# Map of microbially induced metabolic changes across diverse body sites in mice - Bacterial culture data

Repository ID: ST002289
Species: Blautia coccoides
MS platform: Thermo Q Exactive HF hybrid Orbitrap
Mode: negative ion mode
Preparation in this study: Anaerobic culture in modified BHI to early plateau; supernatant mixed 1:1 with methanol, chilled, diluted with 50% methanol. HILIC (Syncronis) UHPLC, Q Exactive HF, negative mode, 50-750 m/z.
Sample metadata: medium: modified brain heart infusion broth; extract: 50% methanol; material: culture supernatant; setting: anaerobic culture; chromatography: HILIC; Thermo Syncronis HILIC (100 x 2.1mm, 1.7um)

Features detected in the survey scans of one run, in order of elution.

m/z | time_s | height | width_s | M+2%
294.830 | 48 | 2.0e4 | 5 | -
231.032 | 48 | 2.0e4 | 4 | -
161.913 | 48 | 1.9e4 | 5 | -
98.906 | 48 | 1.8e4 | 2 | -
277.020 | 48 | 1.2e4 | 4 | -
253.016 | 48 | 1.1e4 | 4 | -
217.017 | 49 | 1.1e5 | 3 | -
61.988 | 49 | 8.2e4 | 8 | -
108.935 | 49 | 7.7e4 | 5 | -
157.872 | 49 | 6.3e4 | 5 | -
138.019 | 49 | 5.7e4 | 3 | -
157.870 | 49 | 4.1e4 | 5 | -
180.878 | 49 | 3.9e4 | 5 | -
151.947 | 49 | 3.6e4 | 4 | -
215.001 | 49 | 3.4e4 | 3 | -
110.933 | 49 | 3.2e4 | 5 | -
190.842 | 49 | 2.8e4 | 3 | -
226.799 | 49 | 2.1e4 | 5 | -
152.925 | 49 | 1.9e4 | 4 | -
228.798 | 49 | 1.5e4 | 4 | -
64.945 | 49 | 1.2e4 | 5 | -
178.050 | 50 | 2.0e4 | 3 | -
106.041 | 50 | 1.8e4 | 4 | -
125.035 | 50 | 1.4e4 | 5 | -
293.175 | 50 | 1.3e4 | 4 | -
131.071 | 50 | 7.3e4 | 3 | -
100.926 | 50 | 6.6e4 | 3 | -
189.920 | 50 | 5.9e4 | 3 | -
454.984 | 50 | 4.5e4 | 2 | -
158.045 | 50 | 4.3e4 | 2 | -
101.941 | 50 | 3.4e4 | 8 | -
97.931 | 50 | 2.9e4 | 11 | -
187.097 | 50 | 2.7e4 | 3 | -
145.931 | 50 | 2.4e4 | 4 | -
83.931 | 50 | 2.0e4 | 9 | -
101.924 | 50 | 1.7e4 | 9 | -
136.051 | 50 | 1.4e4 | 5 | -
125.024 | 51 | 8.5e4 | 5 | -
83.025 | 51 | 8.4e4 | 2 | -
329.232 | 51 | 6.1e4 | 9 | -
138.055 | 51 | 5.9e4 | 3 | -
140.035 | 51 | 5.7e4 | 3 | -
117.055 | 51 | 5.2e4 | 3 | -
214.108 | 51 | 3.7e4 | 2 | -
171.011 | 51 | 3.6e4 | 2 | -
198.059 | 51 | 2.6e4 | 2 | -
124.040 | 51 | 2.3e4 | 5 | -
208.097 | 51 | 2.3e4 | 3 | -
173.081 | 51 | 2.0e4 | 4 | -
153.055 | 51 | 1.3e4 | 5 | -
313.835 | 52 | 4.4e4 | 9 | -
162.055 | 52 | 4.1e4 | 5 | -
328.809 | 52 | 3.4e4 | 11 | -
235.819 | 52 | 3.3e4 | 11 | -
310.840 | 52 | 1.9e4 | 10 | -
143.034 | 52 | 1.6e4 | 5 | -
99.045 | 52 | 1.1e4 | 3 | -
244.847 | 53 | 9.0e4 | 5 | -
236.816 | 53 | 4.5e4 | 5 | -
100.926 | 53 | 3.8e4 | 7 | -
245.848 | 53 | 2.2e4 | 5 | -
269.787 | 53 | 1.1e4 | 4 | -
140.035 | 53 | 6.5e4 | 4 | -
214.086 | 53 | 3.0e4 | 5 | -
184.061 | 53 | 1.7e4 | 8 | -
110.035 | 53 | 1.5e4 | 11 | -
289.972 | 53 | 1.5e4 | 4 | -
110.024 | 54 | 4.9e4 | 5 | -
187.097 | 54 | 3.2e4 | 4 | -
323.097 | 54 | 2.7e4 | 3 | -
146.927 | 54 | 2.5e4 | 7 | -
100.915 | 54 | 2.3e4 | 6 | -
305.967 | 54 | 2.0e4 | 4 | -
153.030 | 54 | 1.9e4 | 4 | -
261.977 | 54 | 1.4e4 | 3 | -
109.029 | 55 | 8.7e4 | 3 | -
153.019 | 55 | 2.3e4 | 3 | -
245.006 | 55 | 2.1e4 | 4 | -
321.885 | 55 | 1.7e4 | 5 | -
118.924 | 55 | 1.6e4 | 11 | -
87.008 | 55 | 1.5e4 | 12 | -
345.079 | 55 | 1.3e4 | 3 | -
328.957 | 55 | 1.3e4 | 4 | -
323.883 | 55 | 1.2e4 | 5 | -
261.970 | 55 | 1.2e4 | 4 | -
219.003 | 55 | 1.1e4 | 4 | -
183.933 | 56 | 9.0e4 | 9 | -
100.926 | 56 | 5.2e4 | 5 | -
171.027 | 56 | 4.8e4 | 4 | -
157.967 | 56 | 3.9e4 | 3 | -
84.009 | 56 | 3.5e4 | 16 | -
268.079 | 56 | 2.2e4 | 3 | -
300.017 | 56 | 2.1e4 | 3 | -
157.931 | 56 | 1.7e4 | 3 | -
139.944 | 56 | 1.7e4 | 9 | -
225.043 | 56 | 1.4e4 | 7 | -
127.039 | 56 | 1.2e4 | 13 | -
244.849 | 56 | 1.1e4 | 8 | -
200.128 | 56 | 1.0e5 | 4 | -
190.928 | 56 | 9.2e4 | 11 | -
146.938 | 56 | 7.3e4 | 11 | -
128.035 | 56 | 6.9e4 | 11 | -
83.025 | 56 | 6.7e4 | 3 | -
202.964 | 56 | 5.4e4 | 4 | -
128.959 | 56 | 4.3e4 | 10 | -
197.045 | 56 | 3.3e4 | 4 | -
185.962 | 56 | 2.3e4 | 5 | -
309.144 | 56 | 2.2e4 | 6 | -
235.925 | 56 | 1.3e4 | 11 | -
246.846 | 56 | 1.2e4 | 8 | -
131.034 | 57 | 9.7e4 | 4 | -
233.048 | 57 | 5.6e4 | 6 | -
201.801 | 57 | 4.0e4 | 8 | -
137.035 | 57 | 2.8e4 | 13 | -
146.927 | 57 | 2.1e4 | 4 | -
102.956 | 57 | 1.2e4 | 7 | -
137.024 | 58 | 3.3e4 | 6 | -
253.793 | 58 | 3.0e4 | 5 | -
297.732 | 58 | 2.7e4 | 5 | 44
295.735 | 58 | 2.3e4 | 5 | -
182.988 | 58 | 1.9e4 | 6 | -
243.899 | 58 | 1.8e4 | 4 | -
255.790 | 58 | 1.6e4 | 6 | -
318.206 | 58 | 1.4e4 | 5 | -
255.821 | 58 | 1.2e4 | 25 | -
153.868 | 59 | 5.4e4 | 6 | -
201.957 | 59 | 3.3e4 | 6 | -
100.952 | 59 | 3.1e4 | 8 | -
100.926 | 59 | 3.1e4 | 4 | -
124.040 | 59 | 2.8e4 | 5 | -
119.034 | 59 | 2.6e4 | 5 | -
115.943 | 59 | 2.5e4 | 7 | -
193.815 | 59 | 1.9e4 | 9 | -
330.103 | 59 | 1.9e4 | 14 | -
71.014 | 59 | 1.8e4 | 4 | -
144.955 | 59 | 1.5e4 | 10 | -
232.824 | 59 | 1.4e4 | 6 | -
257.818 | 59 | 1.3e4 | 12 | -
194.905 | 59 | 2.0e4 | 13 | -
115.897 | 60 | 2.5e4 | 7 | -
197.021 | 60 | 1.9e4 | 6 | -
155.011 | 60 | 1.7e4 | 6 | -
187.941 | 61 | 9.1e4 | 11 | -
117.928 | 61 | 4.7e4 | 13 | -
100.926 | 61 | 1.9e4 | 3 | -
144.890 | 61 | 1.4e4 | 10 | -
209.066 | 61 | 1.4e4 | 5 | -
273.977 | 61 | 1.3e4 | 6 | -
173.828 | 61 | 1.1e4 | 10 | -
118.926 | 61 | 1.1e4 | 17 | -
61.988 | 62 | 5.6e4 | 9 | -
100.914 | 62 | 3.3e4 | 7 | -
157.930 | 62 | 2.5e4 | 9 | -
288.874 | 62 | 2.0e4 | 7 | -
189.949 | 62 | 1.1e5 | 6 | -
167.836 | 62 | 9.7e4 | 10 | -
169.833 | 62 | 8.9e4 | 10 | -
243.967 | 62 | 7.5e4 | 5 | -
134.864 | 62 | 7.1e4 | 15 | -
143.951 | 62 | 7.1e4 | 8 | -
203.001 | 62 | 6.1e4 | 7 | 4
118.004 | 62 | 5.3e4 | 7 | -
186.954 | 62 | 4.9e4 | 7 | -
169.834 | 62 | 3.4e4 | 11 | -
171.831 | 62 | 3.4e4 | 10 | -
356.861 | 62 | 2.7e4 | 9 | -
172.946 | 62 | 2.4e4 | 10 | -
251.076 | 62 | 2.1e4 | 6 | -
157.871 | 62 | 1.8e4 | 11 | -
110.998 | 62 | 1.5e4 | 5 | -
134.865 | 63 | 4.4e4 | 15 | -
201.037 | 63 | 3.6e4 | 7 | -
359.032 | 63 | 1.6e4 | 8 | -
111.041 | 64 | 1.7e4 | 8 | -
93.009 | 64 | 1.5e4 | 14 | -
100.926 | 64 | 1.5e4 | 5 | -
137.027 | 64 | 1.1e4 | 12 | -
155.873 | 65 | 4.6e4 | 16 | -
157.872 | 65 | 1.9e4 | 8 | -
94.004 | 65 | 6.7e4 | 11 | -
136.862 | 65 | 3.0e4 | 14 | -
142.087 | 66 | 4.8e4 | 11 | -
100.952 | 66 | 2.8e4 | 12 | -
115.897 | 66 | 2.2e4 | 11 | -
115.944 | 66 | 2.1e4 | 4 | -
89.009 | 66 | 1.6e4 | 5 | -
259.107 | 66 | 1.3e4 | 7 | -
131.034 | 67 | 3.0e4 | 3 | -
112.017 | 67 | 1.8e4 | 12 | -
290.175 | 67 | 1.3e4 | 12 | -
186.113 | 68 | 3.2e4 | 10 | -
179.055 | 68 | 5.2e4 | 8 | -
428.184 | 68 | 3.2e4 | 12 | -
100.926 | 68 | 2.2e4 | 5 | -
151.947 | 68 | 2.1e4 | 16 | -
133.050 | 68 | 1.3e4 | 8 | -
90.009 | 69 | 5.3e4 | 5 | -
115.040 | 69 | 1.7e4 | 10 | -
102.985 | 70 | 3.6e4 | 5 | -
100.926 | 70 | 1.8e4 | 4 | -
137.024 | 71 | 2.9e4 | 8 | -
100.926 | 71 | 2.2e4 | 6 | -
131.034 | 72 | 6.3e4 | 10 | -
143.034 | 72 | 5.1e4 | 7 | -
83.025 | 73 | 4.5e4 | 9 | -
209.045 | 73 | 1.3e4 | 7 | -
219.032 | 74 | 2.2e4 | 33 | -
269.044 | 74 | 2.4e4 | 6 | -
232.082 | 74 | 1.6e4 | 19 | -
262.144 | 75 | 2.1e4 | 8 | -
100.926 | 76 | 1.9e4 | 5 | -
146.927 | 76 | 1.6e4 | 3 | -
115.897 | 76 | 1.6e4 | 17 | -
244.921 | 77 | 1.6e4 | 8 | -
253.793 | 77 | 1.4e4 | 24 | -
210.933 | 77 | 1.1e4 | 5 | -
111.008 | 78 | 1.7e4 | 5 | -
212.038 | 78 | 1.6e4 | 8 | -
144.996 | 79 | 1.3e4 | 7 | -
186.022 | 80 | 9.3e4 | 4 | 4
83.025 | 80 | 5.0e4 | 7 | -
142.033 | 80 | 9.3e4 | 6 | 4
153.868 | 80 | 4.1e4 | 24 | -
155.865 | 80 | 2.7e4 | 20 | -
241.107 | 80 | 1.8e4 | 18 | -
111.045 | 80 | 1.4e4 | 8 | -
108.045 | 81 | 2.1e4 | 6 | -
146.927 | 81 | 1.5e4 | 9 | -
254.009 | 81 | 1.3e4 | 6 | -
142.087 | 82 | 4.3e4 | 8 | -
163.897 | 82 | 1.4e4 | 21 | -
212.092 | 82 | 1.3e4 | 11 | -
84.009 | 83 | 3.4e4 | 15 | -
100.914 | 83 | 2.0e4 | 5 | -
158.082 | 84 | 4.2e4 | 10 | -
125.060 | 84 | 1.5e4 | 8 | -
328.809 | 85 | 4.4e4 | 26 | -
313.835 | 85 | 4.2e4 | 25 | -
344.124 | 85 | 2.5e4 | 11 | -
129.055 | 85 | 1.1e4 | 15 | -
218.085 | 86 | 1.8e4 | 10 | -
129.936 | 86 | 1.1e4 | 27 | -
172.061 | 87 | 2.0e4 | 8 | -
114.056 | 87 | 7.5e4 | 8 | -
244.848 | 87 | 4.7e4 | 24 | -
173.925 | 87 | 4.6e4 | 25 | -
84.009 | 87 | 4.4e4 | 4 | -
287.087 | 87 | 2.2e4 | 17 | -
202.907 | 87 | 1.9e4 | 16 | -
212.936 | 87 | 1.8e4 | 18 | -
198.864 | 87 | 1.8e4 | 24 | -
100.926 | 87 | 1.6e4 | 3 | -
83.025 | 88 | 5.1e4 | 6 | -
236.816 | 88 | 2.7e4 | 27 | -
141.019 | 88 | 2.2e4 | 26 | -
310.840 | 88 | 2.0e4 | 26 | -
184.007 | 88 | 1.3e4 | 5 | -
195.812 | 88 | 1.2e4 | 32 | -
297.732 | 88 | 1.1e4 | 24 | -
100.926 | 89 | 1.9e4 | 5 | -
68.014 | 90 | 6.0e4 | 25 | -
154.050 | 90 | 4.1e4 | 11 | -
128.959 | 90 | 2.8e4 | 33 | -
297.133 | 90 | 1.0e5 | 16 | -
84.009 | 90 | 6.7e4 | 3 | -
218.048 | 90 | 4.8e4 | 8 | 5
234.112 | 90 | 4.0e4 | 11 | -
259.108 | 90 | 3.4e4 | 16 | -
100.926 | 90 | 1.9e4 | 6 | -
305.113 | 90 | 1.5e4 | 12 | -
246.846 | 90 | 1.2e4 | 15 | -
253.049 | 91 | 5.5e4 | 9 | -
93.009 | 91 | 1.6e4 | 6 | -
130.050 | 91 | 1.4e4 | 21 | -
100.926 | 92 | 1.6e4 | 5 | -
333.110 | 93 | 3.6e4 | 26 | -
306.093 | 93 | 3.2e4 | 24 | -
238.107 | 93 | 2.7e4 | 17 | -
382.149 | 93 | 2.7e4 | 14 | -
221.045 | 93 | 1.5e4 | 11 | -
144.955 | 93 | 1.5e4 | 23 | -
100.952 | 93 | 3.2e4 | 13 | -
298.136 | 93 | 1.4e4 | 17 | -
139.944 | 94 | 2.1e4 | 23 | -
100.926 | 94 | 1.4e4 | 3 | -
184.934 | 94 | 1.4e4 | 22 | -
100.914 | 95 | 3.1e4 | 10 | -
234.076 | 95 | 3.1e4 | 8 | -
382.197 | 95 | 1.9e4 | 12 | -
75.008 | 95 | 1.5e4 | 7 | -
83.025 | 96 | 5.6e4 | 13 | -
146.927 | 96 | 2.6e4 | 14 | -
257.113 | 96 | 1.5e4 | 10 | -
173.962 | 97 | 3.2e4 | 9 | -
87.045 | 98 | 1.1e5 | 9 | -
93.009 | 98 | 3.2e4 | 9 | -
117.924 | 98 | 3.1e4 | 53 | -
237.978 | 98 | 3.0e4 | 4 | -
468.131 | 98 | 2.7e4 | 4 | -
115.897 | 98 | 2.7e4 | 9 | -
100.926 | 98 | 2.0e4 | 9 | -
269.916 | 98 | 1.7e4 | 6 | -
144.890 | 98 | 1.4e4 | 9 | -
257.150 | 98 | 1.3e4 | 14 | -
184.097 | 99 | 7.6e4 | 7 | -
335.107 | 99 | 1.2e4 | 20 | -
202.108 | 99 | 2.3e4 | 10 | -
281.123 | 99 | 1.8e4 | 9 | -
116.995 | 99 | 1.6e4 | 3 | -
241.118 | 100 | 8.7e4 | 7 | -
144.066 | 100 | 2.6e4 | 6 | -
184.061 | 100 | 2.4e4 | 21 | -
172.007 | 101 | 7.2e4 | 5 | -
117.042 | 101 | 3.9e4 | 3 | -
146.927 | 101 | 2.3e4 | 8 | -
101.006 | 101 | 1.9e4 | 4 | -
116.995 | 101 | 1.0e5 | 2 | -
117.043 | 101 | 5.3e4 | 3 | -
100.914 | 101 | 4.3e4 | 8 | -
271.931 | 101 | 3.4e4 | 6 | -
268.025 | 101 | 1.9e4 | 4 | -
144.891 | 101 | 1.5e4 | 18 | -
136.892 | 101 | 1.4e4 | 15 | -
271.042 | 101 | 1.4e4 | 6 | -
470.147 | 101 | 1.3e4 | 6 | -
277.859 | 102 | 6.7e4 | 6 | 108
116.035 | 102 | 3.7e4 | 9 | -
220.035 | 102 | 3.6e4 | 7 | -
190.964 | 102 | 3.0e4 | 14 | -
93.009 | 102 | 2.9e4 | 6 | -
281.854 | 102 | 2.1e4 | 6 | -
241.883 | 102 | 1.6e4 | 6 | -
144.955 | 102 | 1.3e4 | 14 | -
100.952 | 103 | 3.9e4 | 5 | -
100.926 | 103 | 1.7e4 | 11 | -
117.025 | 104 | 4.0e4 | 3 | -
116.686 | 104 | 1.1e4 | 4 | -
257.946 | 105 | 2.7e4 | 17 | -
73.018 | 105 | 2.6e4 | 7 | -
216.884 | 105 | 2.4e4 | 9 | -
230.959 | 105 | 2.1e4 | 14 | -
174.977 | 105 | 1.8e4 | 30 | -
117.008 | 105 | 6.8e4 | 2 | -
273.977 | 105 | 3.3e4 | 8 | -
226.801 | 105 | 1.4e4 | 18 | -
218.085 | 105 | 1.1e4 | 6 | -
117.027 | 106 | 8.1e4 | 2 | -
218.948 | 106 | 6.1e4 | 14 | -
117.029 | 106 | 4.8e4 | 7 | -
100.952 | 106 | 3.7e4 | 4 | -
73.041 | 106 | 2.4e4 | 4 | -
217.002 | 106 | 2.2e4 | 4 | -
100.914 | 106 | 2.2e4 | 6 | -
117.326 | 106 | 1.4e4 | 4 | -
117.353 | 106 | 1.3e4 | 7 | -
98.949 | 106 | 1.2e4 | 9 | -
117.029 | 106 | 5.8e4 | 4 | -
116.686 | 106 | 1.6e4 | 2 | -
154.943 | 107 | 2.1e4 | 9 | -
117.010 | 108 | 7.1e4 | 5 | -
229.936 | 108 | 1.6e4 | 14 | -
117.027 | 108 | 7.6e4 | 5 | -
258.030 | 108 | 6.0e4 | 16 | -
116.681 | 108 | 3.8e4 | 5 | -
117.358 | 108 | 3.4e4 | 9 | -
100.952 | 108 | 3.0e4 | 5 | -
73.018 | 108 | 2.7e4 | 10 | -
279.008 | 108 | 2.3e4 | 18 | -
271.962 | 108 | 1.3e4 | 20 | -
117.924 | 108 | 1.1e4 | 4 | -
232.931 | 109 | 2.8e4 | 18 | -
116.686 | 109 | 2.0e4 | 11 | -
117.353 | 109 | 1.8e4 | 15 | -
235.045 | 110 | 4.4e4 | 12 | -
73.041 | 110 | 2.7e4 | 4 | -
333.962 | 110 | 2.2e4 | 15 | -
226.829 | 110 | 2.2e4 | 24 | -
120.026 | 110 | 1.8e4 | 15 | -
397.034 | 110 | 1.7e4 | 14 | -
232.934 | 110 | 1.4e4 | 8 | -
412.052 | 110 | 1.2e4 | 7 | -
413.009 | 110 | 1.1e4 | 4 | -
296.966 | 110 | 6.5e4 | 15 | -
137.966 | 110 | 2.3e4 | 12 | -
227.012 | 110 | 1.3e4 | 6 | -
317.967 | 111 | 5.9e4 | 13 | -
288.964 | 111 | 4.1e4 | 16 | -
100.914 | 111 | 3.8e4 | 9 | -
116.681 | 111 | 2.8e4 | 9 | -
116.713 | 111 | 2.1e4 | 14 | -
117.928 | 111 | 2.1e4 | 12 | -
117.998 | 111 | 1.9e4 | 8 | -
109.933 | 111 | 1.8e4 | 21 | -
124.954 | 111 | 1.7e4 | 18 | -
117.326 | 111 | 1.7e4 | 10 | -
128.928 | 111 | 1.5e4 | 33 | -
198.933 | 111 | 4.9e4 | 10 | -
155.939 | 111 | 2.1e4 | 24 | -
96.960 | 111 | 2.1e4 | 12 | -
120.996 | 111 | 1.1e4 | 7 | -
